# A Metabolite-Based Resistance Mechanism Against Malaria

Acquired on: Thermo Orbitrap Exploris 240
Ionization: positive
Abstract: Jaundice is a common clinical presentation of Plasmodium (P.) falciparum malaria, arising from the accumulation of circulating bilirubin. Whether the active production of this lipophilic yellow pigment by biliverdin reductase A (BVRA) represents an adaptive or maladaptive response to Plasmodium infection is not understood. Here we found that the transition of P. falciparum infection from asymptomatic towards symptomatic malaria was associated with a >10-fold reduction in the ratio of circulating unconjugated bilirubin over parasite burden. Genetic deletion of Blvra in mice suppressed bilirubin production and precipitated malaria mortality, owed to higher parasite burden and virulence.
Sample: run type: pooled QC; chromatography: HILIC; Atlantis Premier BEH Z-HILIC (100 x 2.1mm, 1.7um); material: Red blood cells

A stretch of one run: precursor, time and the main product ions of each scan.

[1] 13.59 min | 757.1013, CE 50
m/z,Rel. Int.
495.6183,1.000

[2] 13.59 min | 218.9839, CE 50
m/z,Rel. Int.
65.0386,0.868
93.0334,0.754
121.0286,1.000
139.0395,0.496

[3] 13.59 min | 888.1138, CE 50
m/z,Rel. Int.
94.6040,0.851
521.6027,0.703
542.0978,0.976
850.0912,1.000

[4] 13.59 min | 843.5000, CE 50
m/z,Rel. Int.
695.8532,1.000
841.2747,0.998

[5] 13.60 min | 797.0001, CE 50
m/z,Rel. Int.
797.1074,1.000
797.3042,0.715
1858.4498,0.574
1932.1174,0.585
2445.1267,0.640

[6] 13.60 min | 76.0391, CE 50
m/z,Rel. Int.
42.2936,0.791
44.4032,0.898
45.8179,0.784
46.6335,0.858
52.2739,1.000

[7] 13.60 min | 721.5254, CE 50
m/z,Rel. Int.
77.8704,0.358
84.0811,0.405
110.0712,1.000
246.9216,0.351
279.8954,0.395
540.6171,0.423
629.1510,0.432
652.3490,0.408

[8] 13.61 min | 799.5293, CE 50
m/z,Rel. Int.
402.6599,1.000

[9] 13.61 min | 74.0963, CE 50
m/z,Rel. Int.
46.0651,0.109
74.0964,1.000

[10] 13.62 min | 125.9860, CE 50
m/z,Rel. Int.
65.0385,0.505
98.0721,0.395
108.0447,1.000

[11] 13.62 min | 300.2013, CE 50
m/z,Rel. Int.
66.5414,0.853
74.9135,1.000
81.6576,0.826
98.5561,0.947
281.1732,0.870

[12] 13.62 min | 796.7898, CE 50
m/z,Rel. Int.
790.4030,1.000

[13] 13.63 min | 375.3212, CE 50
m/z,Rel. Int.
214.2777,1.000
232.0060,0.918

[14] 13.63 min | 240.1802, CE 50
m/z,Rel. Int.
65.9713,0.847
90.8882,0.918
149.8146,1.000
187.1640,0.978
195.1212,0.973

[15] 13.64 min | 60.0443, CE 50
m/z,Rel. Int.
42.0338,0.023
43.0178,0.348
60.0443,1.000

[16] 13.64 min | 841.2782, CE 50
m/z,Rel. Int.
654.3607,1.000
767.4455,0.939
775.4195,0.757

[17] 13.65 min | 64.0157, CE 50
m/z,Rel. Int.
40.1782,0.943
40.1963,0.894
40.2264,0.879
40.5497,0.908
42.0888,0.984
43.7523,0.939
45.7993,1.000
46.1244,0.871
46.7587,0.869
46.7934,0.825
50.1286,0.817
50.3320,0.894
50.3349,0.812
51.9463,0.841
54.4822,0.916
58.2041,0.915
59.2596,0.857
62.0043,0.809
62.0768,0.965

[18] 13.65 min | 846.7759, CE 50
m/z,Rel. Int.
96.9702,0.139
110.0714,1.000
120.0805,0.288
129.1028,0.287

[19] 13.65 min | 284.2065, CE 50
m/z,Rel. Int.
91.5115,0.685
92.5455,0.672
156.8318,0.747
262.7572,1.000

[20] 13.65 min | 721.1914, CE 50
m/z,Rel. Int.
84.0807,0.778
86.0964,0.940
110.0714,1.000
120.0817,0.321
256.1581,0.277
391.9223,0.295

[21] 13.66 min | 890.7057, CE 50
m/z,Rel. Int.
426.6942,0.375
467.1978,0.405
553.3188,0.598
585.9985,0.357
654.3584,0.397
759.9028,0.396
767.4376,1.000
795.4224,0.491
848.9775,0.461
866.4971,0.524
883.9609,0.411

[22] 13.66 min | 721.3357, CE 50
m/z,Rel. Int.
84.0808,0.692
86.0965,0.624
110.0716,1.000
129.1024,0.349

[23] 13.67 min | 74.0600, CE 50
m/z,Rel. Int.
46.0651,1.000
74.0603,0.072

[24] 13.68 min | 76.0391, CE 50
m/z,Rel. Int.
43.2320,0.685
46.3135,0.769
46.5742,0.684
50.4502,0.769
51.1562,0.639
55.2342,0.738
72.6035,0.748
76.0393,1.000

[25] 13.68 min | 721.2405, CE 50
m/z,Rel. Int.
449.6273,1.000

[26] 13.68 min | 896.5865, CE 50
m/z,Rel. Int.
486.7972,0.744
505.5566,0.766
554.6413,1.000

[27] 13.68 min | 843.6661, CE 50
m/z,Rel. Int.
110.0712,1.000
120.0809,0.308
129.1029,0.250
365.7407,0.142

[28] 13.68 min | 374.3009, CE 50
m/z,Rel. Int.
61.5367,0.938
78.4900,0.856
92.4667,1.000
161.1139,0.891
236.0206,0.920

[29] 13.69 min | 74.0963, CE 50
m/z,Rel. Int.
46.0651,0.105
74.0964,1.000

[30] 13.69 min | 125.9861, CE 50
m/z,Rel. Int.
40.1733,0.365
68.5735,0.356
84.9598,0.777
94.5231,0.451
108.0443,1.000
110.3579,0.326

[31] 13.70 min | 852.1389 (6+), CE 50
m/z,Rel. Int.
3976.5596,0.930
4571.1968,1.000

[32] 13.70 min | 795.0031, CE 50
m/z,Rel. Int.
367.7465,1.000
369.8764,0.973
473.3170,0.893
510.8095,0.881
516.0844,0.926

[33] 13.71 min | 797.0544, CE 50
m/z,Rel. Int.
799.8392,1.000
1060.0790,0.784
1242.7432,0.749
3080.9722,0.719
4706.7959,0.829

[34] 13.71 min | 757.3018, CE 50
m/z,Rel. Int.
654.6476,1.000

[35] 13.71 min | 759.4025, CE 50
m/z,Rel. Int.
84.0806,0.845
84.9844,0.327
86.0963,0.817
110.0715,1.000
129.1023,0.461

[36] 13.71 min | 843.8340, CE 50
m/z,Rel. Int.
110.0712,1.000
116.0696,0.110
120.0812,0.274
129.1029,0.278
586.3483,0.103
751.2043,0.107

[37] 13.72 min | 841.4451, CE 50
m/z,Rel. Int.
489.5669,0.556
654.3640,0.761
767.4517,1.000

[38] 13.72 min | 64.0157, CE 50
m/z,Rel. Int.
42.2393,0.837
42.9493,0.856
43.0831,0.856
43.2838,0.852
44.9781,0.770
45.4647,0.964
47.4944,0.812
48.0609,0.751
48.6054,0.835
48.9511,0.843
51.0234,0.774
52.7799,0.899
53.2964,0.817
54.7891,0.861
54.8822,0.833
55.4278,0.937
58.6214,0.961
58.7844,0.838
59.1526,0.813
59.4825,0.917
60.9211,1.000
62.1813,0.798

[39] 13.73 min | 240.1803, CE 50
m/z,Rel. Int.
55.8143,0.824
144.4987,1.000

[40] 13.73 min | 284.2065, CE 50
m/z,Rel. Int.
65.1903,0.853
65.7448,0.847
72.9354,0.919
138.2469,0.974
223.1426,0.835
269.0772,1.000

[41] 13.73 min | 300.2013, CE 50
m/z,Rel. Int.
100.8551,0.981
159.2522,1.000
218.8230,0.958

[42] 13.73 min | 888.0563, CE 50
m/z,Rel. Int.
207.2036,0.894
267.0312,0.930
280.9697,0.922
580.7680,1.000

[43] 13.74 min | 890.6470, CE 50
m/z,Rel. Int.
486.3237,0.484
569.8357,0.518
654.3612,0.862
655.3593,0.887
767.4435,1.000

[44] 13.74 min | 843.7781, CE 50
m/z,Rel. Int.
1049.8839,0.882
1612.5107,1.000

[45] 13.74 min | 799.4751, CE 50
m/z,Rel. Int.
827.2261,0.848
876.9597,0.981
1829.6626,1.000

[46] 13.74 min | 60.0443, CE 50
m/z,Rel. Int.
42.0337,0.020
43.0178,0.346
60.0443,1.000

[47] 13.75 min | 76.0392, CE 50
m/z,Rel. Int.
46.8694,0.551
47.3209,0.560
55.7413,0.530
60.7260,0.598
70.9394,0.624
72.4283,0.691
76.0393,1.000

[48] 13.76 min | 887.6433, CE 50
m/z,Rel. Int.
96.9778,0.947
282.0926,0.886
433.3615,0.911
797.1130,1.000
825.9046,0.933

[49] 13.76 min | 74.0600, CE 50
m/z,Rel. Int.
46.0651,1.000
74.0602,0.076

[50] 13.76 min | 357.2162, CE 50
m/z,Rel. Int.
58.0651,0.574
71.6591,0.339
77.9279,0.361
131.4011,0.339
155.4006,0.393
225.1266,1.000
226.5403,0.404
251.4743,0.347

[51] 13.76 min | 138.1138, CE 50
m/z,Rel. Int.
51.9201,0.071
74.0784,1.000
120.1038,0.085
121.0878,0.294

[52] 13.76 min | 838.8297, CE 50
m/z,Rel. Int.
126.8813,0.936
175.1006,0.860
347.0094,0.974
379.2126,1.000
415.7693,0.958

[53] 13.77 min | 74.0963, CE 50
m/z,Rel. Int.
46.0651,0.109
74.0964,1.000

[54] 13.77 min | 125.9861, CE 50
m/z,Rel. Int.
41.4734,0.418
46.3629,0.349
48.0562,0.338
67.4424,0.339
82.3826,0.337
86.5412,0.424
108.0445,1.000

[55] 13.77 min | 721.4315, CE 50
m/z,Rel. Int.
84.0807,0.668
86.0964,0.615
110.0715,1.000
129.1017,0.341
218.1786,0.291

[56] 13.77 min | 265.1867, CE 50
m/z,Rel. Int.
62.3471,1.000

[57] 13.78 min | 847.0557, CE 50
m/z,Rel. Int.
110.0708,1.000
343.9444,0.145
361.0210,0.170
527.6154,0.156
727.1196,0.176

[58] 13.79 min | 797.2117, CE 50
m/z,Rel. Int.
453.8316,0.731
654.3575,1.000

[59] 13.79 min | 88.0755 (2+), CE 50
m/z,Rel. Int.
42.6651,0.077
43.0179,0.235
63.5095,0.080
70.0651,0.457
71.0494,0.087
88.0757,1.000
94.6423,0.121
103.2127,0.092
141.6708,0.082
149.7186,0.085
169.7606,0.076

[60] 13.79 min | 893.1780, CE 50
m/z,Rel. Int.
110.0710,1.000
120.0812,0.220
129.1025,0.186
209.1021,0.095

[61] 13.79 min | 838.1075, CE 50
m/z,Rel. Int.
159.5776,0.774
177.5221,0.792
230.0496,1.000

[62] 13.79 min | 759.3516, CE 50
m/z,Rel. Int.
84.0806,0.596
86.0964,0.502
94.0053,0.272
110.0714,1.000
120.0807,0.588
129.1025,0.428
191.8397,0.329

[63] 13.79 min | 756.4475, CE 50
m/z,Rel. Int.
84.0804,0.858
110.0715,1.000
185.9628,0.739
198.0864,0.797
455.1594,0.903
